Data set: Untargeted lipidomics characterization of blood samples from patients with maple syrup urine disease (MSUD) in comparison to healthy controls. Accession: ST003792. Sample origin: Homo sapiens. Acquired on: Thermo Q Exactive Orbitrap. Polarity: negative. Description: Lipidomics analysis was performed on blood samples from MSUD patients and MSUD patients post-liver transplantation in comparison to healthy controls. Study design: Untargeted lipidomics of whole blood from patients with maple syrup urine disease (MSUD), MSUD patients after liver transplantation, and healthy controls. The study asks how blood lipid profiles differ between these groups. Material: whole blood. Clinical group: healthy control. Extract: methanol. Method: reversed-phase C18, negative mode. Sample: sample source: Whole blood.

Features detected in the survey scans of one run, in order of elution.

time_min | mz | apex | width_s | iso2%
0.05 | 204.089 | 8.6e3 | 3 | -
0.07 | 153.030 | 8.2e3 | 5 | -
0.08 | 315.182 | 1.1e4 | 6 | -
0.08 | 235.145 | 9.4e3 | 3 | -
0.09 | 197.082 | 9.1e3 | 5 | -
0.10 | 158.035 | 1.1e4 | 4 | -
0.10 | 272.152 | 8.2e3 | 3 | -
0.10 | 228.160 | 1.0e4 | 4 | -
0.10 | 191.056 | 7.7e3 | 4 | -
0.11 | 143.034 | 9.0e3 | 3 | -
0.12 | 271.120 | 8.4e3 | 5 | -
0.12 | 347.003 | 8.5e3 | 3 | -
0.12 | 248.104 | 7.3e3 | 3 | -
0.14 | 303.146 | 9.2e3 | 7 | -
0.14 | 237.916 | 8.6e3 | 4 | -
0.14 | 201.124 | 8.2e3 | 4 | -
0.14 | 169.123 | 8.8e3 | 6 | -
0.15 | 191.107 | 9.8e3 | 6 | -
0.23 | 138.055 | 3.1e5 | 4 | -
0.23 | 243.062 | 2.6e5 | 5 | -
0.23 | 409.224 | 2.4e5 | 7 | -
0.23 | 131.070 | 2.0e5 | 5 | -
0.25 | 223.082 | 3.1e5 | 7 | -
0.25 | 467.000 | 3.0e5 | 5 | -
0.25 | 229.059 | 2.1e5 | 10 | -
0.25 | 131.034 | 1.3e5 | 5 | -
0.27 | 576.909 | 2.6e5 | 6 | -
0.27 | 156.027 | 2.6e5 | 4 | -
0.27 | 243.039 | 2.0e5 | 5 | -
0.27 | 352.920 | 1.4e5 | 6 | -
0.27 | 584.812 | 1.2e5 | 6 | -
0.29 | 278.987 | 3.1e5 | 5 | -
0.29 | 428.876 | 3.0e5 | 6 | -
0.29 | 171.102 | 3.0e5 | 9 | -
0.29 | 313.120 | 3.0e5 | 7 | -
0.29 | 396.909 | 2.9e5 | 6 | -
0.29 | 330.898 | 2.9e5 | 7 | -
0.29 | 524.855 | 2.9e5 | 6 | -
0.29 | 754.890 | 2.9e5 | 5 | -
0.29 | 412.883 | 2.9e5 | 6 | -
0.29 | 330.880 | 2.8e5 | 8 | -
0.29 | 360.990 | 2.8e5 | 6 | -
0.29 | 788.839 | 2.6e5 | 5 | -
0.29 | 772.865 | 2.6e5 | 5 | -
0.29 | 630.820 | 2.6e5 | 5 | -
0.29 | 728.797 | 2.5e5 | 5 | -
0.29 | 870.841 | 2.2e5 | 5 | -
0.29 | 884.815 | 2.2e5 | 5 | -
0.29 | 510.860 | 2.2e5 | 6 | -
0.29 | 868.841 | 2.2e5 | 6 | -
0.29 | 567.007 | 2.2e5 | 5 | -
0.29 | 762.962 | 2.1e5 | 5 | -
0.29 | 712.823 | 2.1e5 | 5 | -
0.29 | 802.813 | 2.0e5 | 6 | -
0.29 | 810.801 | 2.0e5 | 5 | -
0.29 | 494.886 | 1.9e5 | 5 | -
0.29 | 624.832 | 1.9e5 | 5 | -
0.29 | 526.853 | 1.9e5 | 6 | -
0.29 | 794.829 | 1.8e5 | 5 | -
0.29 | 428.857 | 1.7e5 | 6 | -
0.29 | 656.914 | 1.7e5 | 7 | -
0.29 | 466.870 | 1.7e5 | 6 | -
0.29 | 730.796 | 1.6e5 | 5 | -
0.29 | 852.866 | 1.5e5 | 5 | -
0.29 | 368.893 | 1.4e5 | 5 | -
0.29 | 966.819 | 1.4e5 | 5 | -
0.29 | 562.938 | 1.3e5 | 7 | -
0.29 | 181.009 | 1.3e5 | 7 | -
0.29 | 592.863 | 1.0e5 | 6 | -
0.29 | 594.882 | 1.0e5 | 6 | -
0.31 | 540.913 | 3.1e5 | 5 | -
0.31 | 310.935 | 3.0e5 | 6 | -
0.31 | 796.908 | 2.9e5 | 5 | -
0.31 | 876.912 | 2.9e5 | 5 | -
0.31 | 556.944 | 2.8e5 | 5 | -
0.31 | 720.894 | 2.8e5 | 5 | -
0.31 | 850.819 | 2.7e5 | 4 | -
0.31 | 383.208 | 2.6e5 | 10 | -
0.31 | 622.916 | 2.5e5 | 5 | -
0.31 | 458.910 | 2.5e5 | 5 | -
0.31 | 664.985 | 2.4e5 | 5 | -
0.31 | 648.876 | 2.4e5 | 6 | -
0.31 | 656.864 | 2.3e5 | 5 | -
0.31 | 142.974 | 2.2e5 | 9 | -
0.31 | 376.907 | 2.1e5 | 4 | -
0.31 | 706.836 | 1.9e5 | 6 | -
0.31 | 886.814 | 1.9e5 | 5 | -
0.31 | 127.000 | 1.8e5 | 7 | -
0.31 | 360.933 | 1.8e5 | 5 | -
0.31 | 646.794 | 1.7e5 | 5 | -
0.31 | 391.213 | 1.7e5 | 5 | -
0.31 | 322.956 | 1.6e5 | 7 | -
0.31 | 894.885 | 1.6e5 | 5 | -
0.31 | 158.969 | 1.6e5 | 5 | -
0.31 | 278.929 | 1.5e5 | 5 | -
0.31 | 518.910 | 1.3e5 | 5 | -
0.31 | 502.936 | 1.2e5 | 6 | -
0.31 | 185.118 | 1.2e5 | 6 | -
0.31 | 580.254 | 1.2e5 | 5 | -
0.31 | 196.983 | 9.4e4 | 6 | -
0.33 | 227.101 | 2.1e5 | 9 | -
0.33 | 404.959 | 1.9e5 | 10 | -
0.33 | 393.229 | 1.8e5 | 10 | -
0.33 | 369.229 | 1.8e5 | 6 | -
0.33 | 465.190 | 1.6e5 | 4 | -
0.33 | 243.075 | 1.5e5 | 9 | -
0.33 | 213.085 | 1.4e5 | 9 | -
0.33 | 306.982 | 1.3e5 | 6 | -
0.33 | 465.213 | 1.3e5 | 6 | -
0.33 | 365.197 | 1.1e5 | 6 | -
0.33 | 224.978 | 9.3e4 | 7 | -
0.33 | 590.274 | 9.0e4 | 7 | -
0.35 | 449.218 | 1.4e5 | 7 | -
0.35 | 592.290 | 1.2e5 | 11 | -
0.35 | 478.983 | 9.3e4 | 5 | -
0.35 | 938.501 | 8.8e4 | 4 | -
0.35 | 136.039 | 8.1e4 | 5 | -
0.35 | 381.006 | 6.0e4 | 5 | -
0.37 | 349.202 | 1.4e5 | 7 | -
0.37 | 246.905 | 1.2e5 | 4 | -
0.37 | 283.029 | 1.1e5 | 11 | -
0.37 | 299.003 | 1.1e5 | 7 | -
0.37 | 666.327 | 1.0e5 | 5 | -
0.37 | 505.208 | 9.3e4 | 3 | -
0.37 | 146.071 | 4.7e4 | 37 | -
0.38 | 149.071 | 1.2e5 | 47 | -
0.38 | 244.908 | 1.2e5 | 4 | -
0.38 | 443.229 | 1.2e5 | 6 | -
0.38 | 190.098 | 1.0e5 | 42 | -
0.38 | 132.055 | 9.3e4 | 41 | -
0.38 | 270.003 | 9.0e4 | 14 | -
0.38 | 546.305 | 8.4e4 | 2 | -
0.38 | 140.071 | 7.5e4 | 49 | -
0.38 | 148.051 | 7.0e4 | 41 | -
0.38 | 477.271 | 6.5e4 | 4 | -
0.38 | 217.109 | 6.1e4 | 37 | -
0.38 | 563.283 | 5.6e4 | 2 | -
0.38 | 159.067 | 5.2e4 | 37 | -
0.38 | 451.235 | 5.1e4 | 6 | -
0.38 | 208.109 | 4.8e4 | 39 | -
0.38 | 154.086 | 4.5e4 | 45 | -
0.38 | 179.082 | 4.4e4 | 42 | -
0.38 | 265.145 | 4.2e4 | 4 | -
0.38 | 243.125 | 3.2e4 | 34 | -
0.39 | 267.114 | 7.4e4 | 4 | -
0.39 | 209.118 | 5.5e4 | 10 | -
0.39 | 171.067 | 5.4e4 | 39 | -
0.39 | 255.135 | 4.3e4 | 45 | -
0.39 | 248.902 | 3.4e4 | 2 | -
0.39 | 227.129 | 3.4e4 | 7 | -
0.39 | 173.082 | 3.0e4 | 34 | -
0.39 | 349.005 | 2.8e4 | 6 | -
0.39 | 478.199 | 1.2e5 | 2 | -
0.39 | 473.240 | 3.4e4 | 5 | -
0.39 | 151.039 | 2.5e4 | 29 | -
0.39 | 299.141 | 2.4e4 | 3 | -
0.40 | 143.107 | 1.6e5 | 6 | -
0.40 | 427.234 | 1.1e5 | 5 | -
0.40 | 421.224 | 1.0e5 | 4 | -
0.40 | 331.192 | 5.4e4 | 3 | -
0.40 | 612.261 | 3.9e4 | 2 | -
0.40 | 444.233 | 3.6e4 | 3 | -
0.40 | 457.245 | 3.4e4 | 6 | -
0.40 | 168.102 | 2.4e4 | 42 | -
0.40 | 348.998 | 2.2e4 | 13 | -
0.40 | 343.131 | 2.0e4 | 4 | -
0.41 | 131.081 | 1.7e5 | 19 | -
0.41 | 475.255 | 1.3e5 | 6 | -
0.41 | 211.134 | 6.3e4 | 8 | -
0.41 | 446.292 | 4.0e4 | 6 | -
0.41 | 134.035 | 4.0e4 | 39 | -
0.41 | 167.143 | 3.3e4 | 4 | -
0.41 | 176.980 | 3.0e4 | 10 | -
0.41 | 275.151 | 3.0e4 | 9 | -
0.41 | 234.125 | 2.9e4 | 36 | -
0.41 | 144.056 | 2.7e4 | 37 | -
0.41 | 253.099 | 2.7e4 | 3 | -
0.41 | 127.050 | 2.5e4 | 45 | -
0.41 | 158.060 | 2.4e4 | 89 | -
0.41 | 305.571 | 2.2e4 | 11 | -
0.41 | 128.034 | 2.1e4 | 35 | -
0.42 | 311.223 | 2.0e5 | 7 | -
0.42 | 395.244 | 1.8e5 | 10 | -
0.42 | 162.055 | 1.5e5 | 5 | -
0.42 | 271.109 | 6.8e4 | 4 | -
0.42 | 550.280 | 4.8e4 | 12 | -
0.42 | 346.993 | 4.7e4 | 15 | -
0.42 | 295.192 | 3.6e4 | 11 | -
0.42 | 143.034 | 2.3e4 | 12 | -
0.42 | 237.149 | 2.2e4 | 5 | -
0.42 | 146.081 | 2.0e4 | 37 | -
0.43 | 627.376 | 3.2e4 | 3 | -
0.43 | 179.107 | 3.1e4 | 10 | -
0.43 | 173.103 | 2.0e4 | 10 | -
0.43 | 249.150 | 1.8e4 | 6 | -
0.43 | 149.060 | 1.7e4 | 60 | -
0.44 | 287.151 | 6.1e4 | 14 | -
0.44 | 181.123 | 4.9e4 | 5 | -
0.44 | 166.974 | 4.0e4 | 19 | -
0.44 | 285.207 | 2.6e4 | 10 | -
